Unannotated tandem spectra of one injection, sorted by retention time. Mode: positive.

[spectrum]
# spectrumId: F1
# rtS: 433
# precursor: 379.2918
m/z           Rel. Int. [%]
95.0910       2
111.0494      2
123.0482      100
124.0508      9
137.0631      4
149.0642      3
151.0796      4
163.0795      4
333.2825      10
361.2773      18
362.2828      3

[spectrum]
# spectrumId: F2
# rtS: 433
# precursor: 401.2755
m/z           Rel. Int. [%]
95.0899       3
107.0892      4
109.1056      5
121.1055      3
123.0846      5
123.1202      3
133.1056      4
135.1230      4
147.1191      5
149.1353      3
150.0713      3
151.0791      100
152.0836      12
159.1203      3
177.0945      9
189.0918      4
191.1103      41
192.1126      5
203.1093      3
205.1262      14
206.1321      3
257.2274      4

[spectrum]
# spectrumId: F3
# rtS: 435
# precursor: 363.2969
m/z           Rel. Int. [%]
95.0902       8
107.0893      7
123.0480      100
135.0885      7
137.0650      28
149.0630      37
161.1373      6
163.0798      31
164.0868      7

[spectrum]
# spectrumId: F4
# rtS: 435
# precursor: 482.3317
m/z           Rel. Int. [%]
95.0901       7
104.1139      6
107.0892      6
109.1058      12
149.1003      11
149.1337      5
151.0790      7
155.0155      6
161.1360      5
165.0940      16
175.1517      5
188.0749      13
205.1044      8
207.1067      8
310.3139      24
311.3166      7
341.3071      100
342.3126      31
479.3144      55
480.2714      5
480.3211      26
482.3355      35

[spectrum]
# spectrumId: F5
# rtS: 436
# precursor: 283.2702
m/z           Rel. Int. [%]
69.0753       43
79.0592       31
81.0748       63
83.0904       75
93.0746       74
95.0907       60
97.0695       78
97.1057       62
107.0897      83
109.1055      47
111.0847      33
111.1219      26
121.1055      100
125.1012      33
135.1207      90
139.1152      32
149.1361      80
153.1317      30
163.1526      43
167.1456      25
177.1673      27
191.1827      25

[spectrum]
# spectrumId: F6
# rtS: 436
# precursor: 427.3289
m/z           Rel. Int. [%]
95.0905       3
107.0900      2
109.1059      3
123.0856      4
123.1216      3
135.0838      5
135.1202      5
137.0634      2
149.1002      3
149.1382      2
151.0792      100
152.0825      11
165.0959      4
175.1152      8
177.0938      6
189.1294      3
191.1100      19
192.1125      3
203.1113      2
205.1256      8
339.2203      6
357.2364      4

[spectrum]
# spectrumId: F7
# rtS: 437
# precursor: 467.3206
m/z           Rel. Int. [%]
151.0786      2
166.0902      1
193.1240      1
194.1309      3
261.1837      1
295.1700      1
315.2337      1
317.2478      41
318.2509      8
319.2529      1
465.2994      2
467.3147      100

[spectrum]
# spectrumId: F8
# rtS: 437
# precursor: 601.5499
m/z           Rel. Int. [%]
125.1004      8
135.1210      10
139.1159      12
149.1365      11
153.1315      13
157.1263      8
163.1522      10
167.1470      11
171.1419      7
177.1679      8
181.1626      10
185.1576      8
195.1779      8
199.1731      7
209.1935      7
213.1883      7
247.2453      43
248.2487      9
265.2556      72
266.2594      15
283.2661      100
284.2697      21

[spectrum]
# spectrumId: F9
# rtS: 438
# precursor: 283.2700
m/z           Rel. Int. [%]
69.0757       40
79.0594       31
81.0749       46
83.0907       72
93.0746       68
95.0902       66
97.0695       51
97.1057       61
107.0900      82
109.1055      47
111.0849      29
111.1215      20
121.1054      82
123.1215      18
125.1004      26
135.1209      100
139.1160      32
149.1363      60
153.1316      26
163.1523      34
177.1673      22
191.1825      15

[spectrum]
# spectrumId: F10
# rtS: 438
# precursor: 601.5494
m/z           Rel. Int. [%]
125.1002      8
135.1209      10
139.1158      13
149.1364      12
153.1315      14
157.1268      8
163.1520      11
167.1470      12
171.1421      7
177.1680      9
181.1628      10
185.1576      8
195.1784      9
199.1730      9
209.1933      7
213.1887      8
247.2454      45
248.2492      10
265.2559      75
266.2592      16
283.2664      100
284.2705      20

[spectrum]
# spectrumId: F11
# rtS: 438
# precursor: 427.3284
m/z           Rel. Int. [%]
109.1048      4
119.0899      2
123.0854      4
123.1209      3
133.1053      2
135.0828      2
135.1204      6
137.0643      4
147.1209      2
149.1356      3
151.0791      100
152.0832      11
165.0953      10
177.0945      7
191.1102      20
192.1128      3
203.1828      2
205.1255      13
217.1272      2
231.1405      2
339.2222      8
357.2355      6

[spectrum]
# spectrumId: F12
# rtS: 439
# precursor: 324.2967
m/z           Rel. Int. [%]
62.0664       14
67.0601       29
79.0596       26
81.0750       72
83.0906       13
91.0591       20
93.0746       32
95.0901       100
105.0746      18
107.0900      24
109.1055      50
119.0897      14
121.1045      24
123.1209      26
133.1050      24
135.1210      24
147.1210      16
149.1371      16
161.1374      13
186.2256      50
306.2816      81
307.2709      24

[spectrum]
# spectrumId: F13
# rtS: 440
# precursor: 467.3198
m/z           Rel. Int. [%]
89.0642       13
133.0899      16
149.0616      4
149.1004      31
151.0766      4
163.1530      5
175.1509      7
189.1322      6
194.1305      6
213.0919      5
239.1472      5
283.1819      7
294.3193      24
295.3210      7
312.3286      7
315.2354      10
317.2478      73
318.2515      13
413.3400      8
465.3003      20
467.3156      100

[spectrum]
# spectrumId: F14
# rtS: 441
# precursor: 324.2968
m/z           Rel. Int. [%]
62.0663       3
67.0601       5
79.0593       7
81.0747       18
83.0910       4
91.0597       4
93.0743       6
95.0902       23
97.0693       3
105.0749      4
107.0896      4
109.1055      12
121.1041      5
123.1209      4
133.1053      5
135.1212      5
147.1203      3
184.2099      9
186.2255      100
187.2289      5
306.2831      18
307.2676      7

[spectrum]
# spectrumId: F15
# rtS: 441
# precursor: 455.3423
m/z           Rel. Int. [%]
95.0907       1
105.0732      1
115.0411      14
116.0438      1
133.1057      1
135.1187      1
147.1190      1
149.1380      1
151.0786      1
161.1373      1
165.0948      2
189.1674      1
199.1439      1
201.1654      1
215.1831      1
287.1359      1
315.1298      1
363.2877      3
364.2973      1
453.2960      1
453.3594      2
455.3371      100

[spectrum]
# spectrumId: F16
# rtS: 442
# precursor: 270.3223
m/z           Rel. Int. [%]
71.0901       100
83.0898       46
85.1087       66
194.0872      60
202.1031      83
209.1116      73
216.1176      55
229.1574      50
239.1235      86

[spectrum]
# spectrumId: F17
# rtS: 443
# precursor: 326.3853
m/z           Rel. Int. [%]
67.0578       1
79.0592       1
81.0750       1
83.0891       1
95.0903       1
121.1053      1
184.2094      2
186.2253      22
187.2283      3
306.2805      1
326.3813      100

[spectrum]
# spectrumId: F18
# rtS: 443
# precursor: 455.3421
m/z           Rel. Int. [%]
93.0743       1
95.0910       2
109.1062      1
115.0414      13
121.1049      2
125.1000      1
133.1072      1
135.1216      2
147.1205      3
149.1017      1
159.1218      2
165.0927      2
173.1361      1
175.1522      1
177.1746      1
357.2797      1
363.2908      2
439.3573      1
453.3573      2
455.3369      100

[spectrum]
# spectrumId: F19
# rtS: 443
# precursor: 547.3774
m/z           Rel. Int. [%]
87.0490       29
99.0852       56
103.0430      34
104.1123      30
108.0903      34
115.0798      41
117.0961      74
132.1074      22
157.1273      42
175.1388      55
184.0775      100
186.1277      27
236.0769      26
313.1979      22
317.1575      26
375.2026      46
433.2457      45
491.2830      29
518.3386      38
518.8492      21
523.3341      23
545.3437      35

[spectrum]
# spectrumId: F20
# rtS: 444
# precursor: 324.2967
m/z           Rel. Int. [%]
62.0677       4
81.0761       7
83.0893       3
93.0737       6
95.0887       13
97.1075       4
105.0733      4
107.0911      5
109.1065      7
119.0910      3
121.1041      5
123.1220      4
133.1029      4
149.1000      7
163.1540      3
175.1533      3
184.2095      7
186.2251      100
187.2283      6
201.1311      5
306.2815      9
307.2667      4

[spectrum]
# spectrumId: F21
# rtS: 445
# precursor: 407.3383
m/z           Rel. Int. [%]
95.0901       14
109.1067      10
123.0480      35
123.1209      8
135.1208      9
145.1083      8
147.1225      10
149.0637      27
149.0999      100
149.1361      8
150.1053      10
161.1367      8
163.0789      25
163.1161      11
175.1156      11
175.1497      10
189.1308      37
189.1659      6
201.1329      6
203.1462      9
203.1817      9
387.2937      10

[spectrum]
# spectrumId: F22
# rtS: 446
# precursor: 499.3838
m/z           Rel. Int. [%]
81.0745       2
117.0913      2
121.1080      2
151.0779      2
165.0938      6
166.0915      2
337.2748      4
411.3269      2
413.3057      8
414.3047      4
462.2694      2
467.3131      6
479.3494      2
496.3200      6
496.8383      2
497.3618      21
499.3770      100

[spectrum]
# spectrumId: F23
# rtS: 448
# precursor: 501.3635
m/z           Rel. Int. [%]
87.0498       1
99.0866       1
117.0953      1
144.0708      1
244.0443      1
337.2785      2
480.3484      1
483.3481      1
498.3643      1
499.2763      1
499.3755      14
501.3571      100

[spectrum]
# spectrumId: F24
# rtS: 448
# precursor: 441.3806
m/z           Rel. Int. [%]
95.0902       87
107.0894      54
109.1057      44
119.0901      57
121.1059      77
123.1201      51
133.1051      77
135.1206      72
147.1205      58
149.1361      75
159.1208      46
161.1362      80
163.1521      100
165.0957      98
175.1520      63
189.1681      58
201.1682      60
203.1819      97
215.1827      62
229.1986      66
247.2083      38
423.3659      62

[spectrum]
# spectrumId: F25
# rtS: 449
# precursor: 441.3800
m/z           Rel. Int. [%]
95.0904       56
107.0899      36
109.1054      48
119.0906      40
121.1050      45
123.1209      35
133.1051      46
135.1213      69
147.1208      39
149.1366      49
161.1370      56
163.1519      100
173.1357      32
175.1520      58
177.1669      38
189.1673      40
201.1684      33
203.1829      63
215.1825      41
229.1986      53
247.2087      37
423.3642      41

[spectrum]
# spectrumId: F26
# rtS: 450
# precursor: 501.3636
m/z           Rel. Int. [%]
95.0895       3
109.1042      4
135.1202      2
151.0790      3
151.1094      3
154.0891      8
166.0906      13
179.1529      3
190.0898      3
196.0993      10
206.1193      3
208.0998      25
209.1011      4
498.3616      5
499.3747      43
501.3580      100

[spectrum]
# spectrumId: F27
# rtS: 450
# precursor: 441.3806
m/z           Rel. Int. [%]
95.0903       80
107.0899      65
109.1059      62
119.0899      47
121.1047      71
123.1208      45
133.1053      62
135.1215      81
147.1219      55
149.1366      64
159.1204      49
161.1362      88
163.1517      100
175.1519      84
177.1664      47
187.1528      41
189.1673      61
201.1673      52
203.1840      85
215.1835      73
229.1975      77
423.3637      57

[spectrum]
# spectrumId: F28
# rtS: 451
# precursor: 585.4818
m/z           Rel. Int. [%]
95.0902       12
109.1061      14
117.0937      7
123.1221      11
131.0739      16
135.1217      9
137.1366      9
161.1362      7
177.1312      8
217.1968      9
235.2100      12
243.2112      7
253.2197      9
261.2229      26
279.2342      100
280.2383      16
297.2438      23
547.3466      16
547.8478      9
567.4646      11
583.3585      62
583.8627      38

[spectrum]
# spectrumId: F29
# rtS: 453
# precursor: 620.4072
m/z           Rel. Int. [%]
87.0479       19
103.0439      35
108.0908      19
115.0803      19
117.0950      93
131.0742      24
133.0916      18
137.1113      32
157.1264      32
175.1369      100
233.1781      36
313.2030      18
321.2423      76
413.9748      21
415.9741      25
463.2476      21
477.9864      41
521.2898      21
540.0095      98
558.0145      18
584.3948      20
591.8892      24

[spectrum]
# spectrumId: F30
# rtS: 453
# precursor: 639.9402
m/z           Rel. Int. [%]
87.0489       51
99.0854       33
103.0428      32
115.0801      43
117.0959      100
157.1274      36
175.1367      100
177.1220      26
233.1786      43
295.2267      27
333.1618      28
391.1988      47
449.2283      36
507.2802      30
565.3177      26
606.4002      25
613.4085      70
613.9048      31
623.3657      32
636.4213      66
637.4385      36
638.4227      26

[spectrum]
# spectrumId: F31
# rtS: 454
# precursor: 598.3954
m/z           Rel. Int. [%]
87.0495       100
103.0439      68
108.0895      50
115.0794      32
117.0952      97
131.0746      24
137.1104      24
157.1063      26
157.1267      39
163.1004      24
175.1359      61
233.1772      44
255.1599      31
337.2552      32
361.1862      47
419.2279      33
462.2672      43
477.2671      35
535.3112      24
569.3798      52
595.3021      72
596.2996      41

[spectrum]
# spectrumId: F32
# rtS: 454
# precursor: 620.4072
m/z           Rel. Int. [%]
103.0429      41
108.0898      26
117.0950      100
157.1269      38
165.0940      27
175.1357      42
233.1779      29
313.2039      27
321.2451      70
322.2740      26
347.1710      37
389.2515      25
405.2052      27
463.2584      33
476.0021      28
477.9882      37
521.2914      28
540.0051      100
558.0253      27
579.3366      26
591.3970      40
617.4153      27

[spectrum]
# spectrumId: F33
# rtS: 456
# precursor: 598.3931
m/z           Rel. Int. [%]
87.0496       42
99.0863       47
103.0430      68
115.0791      29
117.0943      100
157.1237      32
175.1376      54
233.1798      47
313.2015      31
337.2545      38
361.1891      40
419.2192      29
462.2679      77
477.2692      33
535.3117      42
569.3818      50
569.8777      42
593.3520      57
595.2961      43
595.4604      74
596.3000      32
596.3383      29

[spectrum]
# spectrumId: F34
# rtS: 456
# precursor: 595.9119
m/z           Rel. Int. [%]
87.0501       36
99.0856       20
103.0439      34
117.0953      100
131.0770      19
157.1245      23
175.1356      39
193.0691      22
205.1097      15
233.1809      18
311.2236      21
313.2043      17
337.2568      19
361.1886      17
419.2277      34
462.2702      37
463.2781      17
477.2686      32
535.3097      20
569.3732      27
592.8956      13
593.3528      23

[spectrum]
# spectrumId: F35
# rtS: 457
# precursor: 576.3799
m/z           Rel. Int. [%]
87.0493       20
99.0861       23
103.0426      31
115.0805      14
117.0949      55
133.0640      18
144.0167      14
157.1257      26
169.0662      13
175.1372      35
184.0788      15
214.0880      13
226.0850      31
233.1803      23
276.0676      100
317.1605      18
375.1984      27
389.2565      19
433.2423      26
491.2827      25
547.3696      31
549.3214      27

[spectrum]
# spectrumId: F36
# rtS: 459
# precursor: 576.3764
m/z           Rel. Int. [%]
87.0474       3
108.0884      2
117.0965      6
133.0634      1
144.0159      2
165.0975      2
175.1388      4
276.0700      4
277.0710      2
375.1998      3
433.2428      3
491.2910      2
535.2710      2
547.3562      3
549.3096      2
573.3277      2
573.3815      3
574.3622      2
576.3687      100

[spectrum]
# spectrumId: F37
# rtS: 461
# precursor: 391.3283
m/z           Rel. Int. [%]
95.0893       3
121.1042      4
123.0480      100
124.0506      5
137.0644      15
149.0641      21
150.0686      4
151.0787      4
163.0789      26
164.0800      3
177.0964      9
373.3138      4
389.2491      3

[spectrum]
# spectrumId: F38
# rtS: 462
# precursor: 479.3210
m/z           Rel. Int. [%]
89.0643       22
123.1208      26
133.0901      89
135.1220      24
149.0991      34
165.0955      45
175.1504      21
177.1212      25
187.0418      46
191.1110      28
199.1521      25
239.1543      27
283.1775      44
308.3331      33
315.2321      21
327.1624      20
327.1965      100
341.3151      21
395.2576      60
396.2636      29

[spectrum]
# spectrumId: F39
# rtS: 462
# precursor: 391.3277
m/z           Rel. Int. [%]
83.0915       4
95.0908       4
109.1069      4
123.0480      100
124.0525      7
133.1030      5
137.0648      11
138.0679      3
149.0622      23
151.0784      5
163.0801      29
177.0943      6

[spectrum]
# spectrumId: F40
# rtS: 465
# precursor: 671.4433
m/z           Rel. Int. [%]
87.0478       39
99.0862       17
103.0433      28
108.0899      18
115.0805      17
117.0952      100
131.0747      26
133.0905      13
137.1097      15
157.1248      25
175.1370      72
186.1282      18
233.1787      34
348.2881      14
389.2492      18
391.1953      15
447.2920      13
565.3243      12
623.3698      20
642.4316      18
642.9302      17
643.4367      15

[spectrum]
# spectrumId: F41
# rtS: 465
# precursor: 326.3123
m/z           Rel. Int. [%]
62.0658       15
69.0756       14
79.0601       8
81.0751       22
83.0906       23
93.0743       32
95.0911       33
97.0683       7
97.1054       30
107.0893      18
109.1055      24
121.1059      29
123.1200      6
125.1002      6
135.1194      19
149.1364      15
163.1523      12
247.2486      6
265.2513      6
308.2988      100
309.2827      61
310.2907      13

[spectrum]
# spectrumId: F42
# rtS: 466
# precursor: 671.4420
m/z           Rel. Int. [%]
87.0492       8
99.0858       10
103.0433      10
108.0904      16
117.0956      37
133.0893      7
157.1075      9
157.1273      12
158.0804      7
175.1374      33
233.1769      20
331.2102      7
348.2912      100
349.2933      19
391.1964      12
447.2981      8
449.2384      7
507.2802      6
623.3615      12
635.9219      6
642.4296      10
642.9314      10

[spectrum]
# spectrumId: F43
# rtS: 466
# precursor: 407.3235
m/z           Rel. Int. [%]
93.0745       3
95.0895       4
113.0040      53
123.0488      100
124.0505      12
133.1032      3
149.0635      3
151.0794      4
169.0306      35
361.3159      9
389.3112      19
390.3178      5

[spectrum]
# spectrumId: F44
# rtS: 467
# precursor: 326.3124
m/z           Rel. Int. [%]
62.0663       14
69.0745       19
79.0604       8
81.0747       30
83.0907       23
93.0760       14
95.0901       42
97.0695       7
97.1062       20
107.0903      15
109.1054      25
111.1215      12
121.1050      27
123.1195      7
135.1213      33
149.1368      11
247.2457      8
265.2561      11
308.2985      100
309.2840      64
310.2823      10
326.3087      12

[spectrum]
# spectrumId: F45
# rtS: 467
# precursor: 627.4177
m/z           Rel. Int. [%]
87.0497       63
99.0855       53
103.0445      33
108.0909      57
115.0782      30
117.0954      100
137.1125      27
157.1261      42
175.1377      86
233.1781      41
303.1491      16
313.2034      24
361.1873      49
371.2427      22
389.2507      17
419.2281      45
477.2707      30
535.3113      26
593.3571      29
598.4024      26
598.9007      21
625.3378      27

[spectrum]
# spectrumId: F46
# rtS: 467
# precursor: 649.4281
m/z           Rel. Int. [%]
87.0499       32
99.0840       48
103.0441      28
108.0908      33
115.0809      26
117.0949      100
137.1117      22
157.1081      28
157.1249      35
175.1365      68
233.1768      36
255.1604      21
331.2110      22
347.1723      28
389.2507      21
463.2492      21
471.3827      22
521.2993      21
620.4097      30
620.9177      28
647.3402      34
647.4150      26

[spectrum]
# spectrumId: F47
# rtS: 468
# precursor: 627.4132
m/z           Rel. Int. [%]
87.0488       64
99.0862       35
103.0432      39
108.0909      25
115.0799      18
117.0956      100
157.1065      27
157.1273      34
175.1368      89
186.1290      19
233.1811      23
313.2036      25
331.2163      23
361.1879      40
389.2544      19
419.2305      50
477.2667      32
535.3066      27
593.3442      42
598.3982      59
598.8992      40
599.4018      25

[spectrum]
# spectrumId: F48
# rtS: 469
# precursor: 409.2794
m/z           Rel. Int. [%]
95.0915       4
97.1061       4
111.0496      3
113.0041      100
123.0480      20
131.0158      3
145.1054      4
169.0298      73
170.0323      5
389.3060      5

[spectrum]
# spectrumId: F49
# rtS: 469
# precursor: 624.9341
m/z           Rel. Int. [%]
87.0489       2
99.0851       4
103.0411      2
108.0899      3
115.0783      3
117.0952      9
157.1072      2
157.1261      4
175.1364      5
233.1810      3
361.1885      3
393.9782      2
419.2300      3
477.2717      4
477.9897      6
535.3091      3
540.0090      10
558.0187      4
598.3973      4
621.4163      3
622.0295      100
623.0334      21

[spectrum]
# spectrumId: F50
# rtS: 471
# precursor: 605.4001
m/z           Rel. Int. [%]
87.0497       9
99.0840       16
103.0430      10
108.0891      6
115.0792      9
117.0954      36
137.1121      9
157.1272      9
165.0948      100
175.1368      18
317.1591      6
375.2026      9
389.2526      10
431.3924      10
433.2442      8
491.2796      17
549.3262      9
576.3879      10
576.8913      10
602.0432      7
602.3837      8
603.3846      10

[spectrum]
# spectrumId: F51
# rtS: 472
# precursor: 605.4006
m/z           Rel. Int. [%]
87.0503       26
99.0867       22
103.0434      30
108.0924      18
115.0784      16
117.0957      29
145.1041      20
148.0079      18
165.0946      100
175.1354      29
299.1412      17
313.1985      17
331.2088      17
389.2528      24
431.3946      17
433.2404      28
487.2872      18
491.2801      18
549.3185      18
576.3868      17
603.3801      32
603.4236      42

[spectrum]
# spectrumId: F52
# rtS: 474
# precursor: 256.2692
m/z           Rel. Int. [%]
88.0805       4
102.0952      11
116.1097      3
186.1881      2
190.1883      2
256.2655      100

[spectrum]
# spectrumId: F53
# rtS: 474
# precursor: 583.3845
m/z           Rel. Int. [%]
99.0838       1
109.1064      1
117.0945      2
118.0876      1
132.1059      1
157.1060      1
171.1157      1
175.1357      2
213.1219      1
233.1768      2
255.1609      1
313.2018      1
331.1770      2
389.2168      2
395.3567      1
447.2551      2
505.3025      1
554.3731      3
554.8743      4
555.3777      2
563.3416      1
583.3771      100

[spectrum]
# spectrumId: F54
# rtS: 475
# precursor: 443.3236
m/z           Rel. Int. [%]
95.0896       7
107.0884      4
109.1059      5
121.1040      4
123.0823      3
123.1200      3
133.1065      3
147.1221      4
149.0992      15
149.1361      3
151.0793      100
152.0827      11
161.1374      4
163.1151      4
165.0938      13
177.0937      5
189.0966      6
191.1097      43
192.1143      5
205.1250      31
206.1294      6
237.1866      3

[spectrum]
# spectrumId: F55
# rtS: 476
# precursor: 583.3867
m/z           Rel. Int. [%]
95.0916       21
117.0586      32
117.0954      28
131.0762      24
157.1271      25
175.1031      41
175.1422      39
233.1793      23
255.1612      22
313.1999      26
331.1773      26
389.2128      29
389.2495      25
395.3528      64
505.2982      19
554.3698      100
554.8781      64
555.3764      43
563.3420      46
581.3842      25

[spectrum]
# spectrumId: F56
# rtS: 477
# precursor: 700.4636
m/z           Rel. Int. [%]
87.0482       21
99.0835       18
103.0439      38
108.0908      52
115.0793      36
117.0955      100
131.0735      13
147.0696      13
157.1091      15
157.1271      19
175.1359      89
186.1277      13
191.0919      12
233.1760      22
313.1973      16
333.1544      14
447.2953      15
449.2362      13
565.3152      19
623.3589      16
671.4525      24
681.4036      24

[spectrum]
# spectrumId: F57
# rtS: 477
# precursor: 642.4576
m/z           Rel. Int. [%]
86.1012       97
87.1038       16
103.0435      6
117.0960      8
120.0843      12
131.0732      24
166.0902      36
175.1386      6
187.1485      14
215.1433      7
279.1724      100
280.1758      20
336.2925      12
346.2733      23
347.2790      7
364.2857      13
431.3671      15
459.3608      20
460.3638      7
605.3914      10
605.8911      8
640.4342      6

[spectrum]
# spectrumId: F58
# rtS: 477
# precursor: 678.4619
m/z           Rel. Int. [%]
87.0496       31
99.0857       31
103.0449      28
108.0898      54
115.0800      17
117.0955      100
131.0744      23
133.0901      25
137.1101      37
157.1259      58
175.1358      83
233.1780      25
291.2157      18
313.1999      18
347.1693      18
389.2515      22
405.2083      29
463.2590      18
521.2889      18
637.3782      22
649.4290      23
675.4429      40

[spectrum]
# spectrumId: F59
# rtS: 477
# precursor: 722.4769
m/z           Rel. Int. [%]
87.0499       21
99.0849       64
103.0421      19
108.0904      33
115.0786      22
117.0946      100
157.1086      31
157.1267      37
175.1372      66
180.0916      20
186.1304      33
233.1783      39
235.1207      20
313.1996      22
377.1789      27
389.2511      29
435.2255      27
447.2945      20
551.3099      27
609.3499      21
667.3848      31
693.4585      20

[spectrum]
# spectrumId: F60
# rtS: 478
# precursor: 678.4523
m/z           Rel. Int. [%]
87.0496       29
99.0847       51
103.0435      50
108.0904      31
115.0823      24
117.0950      100
131.0750      18
137.1116      15
157.1270      38
163.0988      15
175.1370      73
186.1263      14
233.1768      23
347.1696      21
389.2521      17
405.2167      20
463.2583      28
521.2947      20
579.3342      15
637.3782      31
649.4350      26
675.4296      23

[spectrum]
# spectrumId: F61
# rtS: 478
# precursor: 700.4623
m/z           Rel. Int. [%]
87.0490       16
99.0850       27
103.0443      23
115.0795      15
117.0955      100
137.1105      19
157.1274      24
158.0777      18
175.1365      48
186.1295      18
233.1794      39
313.1998      21
331.2131      19
333.1547      19
389.2505      22
391.1953      18
507.2817      16
565.3186      18
623.3669      23
671.4415      16
671.9454      19
681.4062      40

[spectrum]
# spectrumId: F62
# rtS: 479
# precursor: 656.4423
m/z           Rel. Int. [%]
87.0486       43
99.0843       25
103.0423      42
108.0908      50
115.0787      20
117.0951      100
137.1112      29
157.1260      38
175.1369      73
233.1783      39
291.2198      24
303.1444      14
313.2005      14
361.1866      28
371.2424      18
419.2260      35
477.2674      15
535.3105      20
593.3542      17
627.4238      36
627.9221      18
651.3981      30

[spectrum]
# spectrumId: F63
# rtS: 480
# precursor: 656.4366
m/z           Rel. Int. [%]
87.0493       46
99.0864       24
103.0433      35
108.0898      43
115.0800      34
117.0952      100
137.1108      22
157.1269      37
175.1374      100
186.1281      25
233.1780      46
303.1428      18
313.1999      23
331.2134      26
361.1851      22
389.2473      20
419.2251      40
477.2690      38
535.3154      31
593.3518      29
627.4210      21
651.3981      44

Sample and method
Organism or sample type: Mus musculus
MS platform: impact
Sample: latitude and longitude as deposited: 32.84 N, 117.26 W; material: feces; infection phase: post; treatment: uninfected control; extract: 50% methanol; time: day 64 post-infection; health: healthy; method: LC-MS C18 positive ESI, maXis Impact
